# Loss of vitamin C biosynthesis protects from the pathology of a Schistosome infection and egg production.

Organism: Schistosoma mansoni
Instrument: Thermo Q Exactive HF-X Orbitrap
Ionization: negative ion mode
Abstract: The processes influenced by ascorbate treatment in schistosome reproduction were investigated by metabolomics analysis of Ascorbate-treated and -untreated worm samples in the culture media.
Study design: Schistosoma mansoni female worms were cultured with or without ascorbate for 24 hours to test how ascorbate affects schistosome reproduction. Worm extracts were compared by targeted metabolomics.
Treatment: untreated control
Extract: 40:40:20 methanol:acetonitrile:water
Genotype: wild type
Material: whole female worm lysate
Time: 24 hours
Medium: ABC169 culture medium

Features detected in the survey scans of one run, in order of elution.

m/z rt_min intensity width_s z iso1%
331.055 8.24 1.8e5 6 - -
670.174 8.24 1.4e5 8 - -
535.049 8.24 1.4e5 7 - -
635.142 8.24 1.2e5 9 - -
367.990 8.24 1.2e5 15 - -
168.028 8.25 1.2e6 9 - -
315.081 8.25 7.0e5 7 - -
337.063 8.25 3.0e5 7 - -
184.002 8.25 2.8e5 9 - -
375.019 8.25 1.9e5 6 - -
334.126 8.25 1.9e5 16 - -
250.031 8.25 1.8e5 9 - -
188.056 8.25 1.8e5 17 - -
353.037 8.25 1.7e5 5 - -
359.045 8.25 1.5e5 6 - -
301.966 8.25 1.1e5 14 - -
247.093 8.27 1.3e6 11 1 8
89.044 8.27 4.3e5 11 - -
301.065 8.27 2.1e5 11 - -
266.005 8.27 1.7e5 9 - -
343.091 8.27 1.5e5 8 - -
137.996 8.27 1.3e5 45 - -
160.061 8.27 1.1e5 26 - -
89.040 8.27 1.0e5 6 - -
581.134 8.27 9.8e4 8 - -
94.981 8.29 3.2e6 14 - -
320.011 8.29 2.4e5 10 - -
329.081 8.29 2.2e5 40 - -
265.019 8.29 1.6e5 11 - -
138.020 8.29 1.6e5 25 - -
242.049 8.29 1.2e5 22 - -
230.013 8.31 2.6e6 9 1 7
194.906 8.31 4.3e5 19 - -
119.060 8.31 1.2e5 11 - -
272.883 8.31 1.1e5 7 - -
255.310 8.31 1.0e5 10 - -
101.061 8.33 2.2e6 24 - -
172.830 8.33 2.0e5 13 - -
174.829 8.33 1.0e5 8 - -
168.836 8.35 2.8e5 10 - -
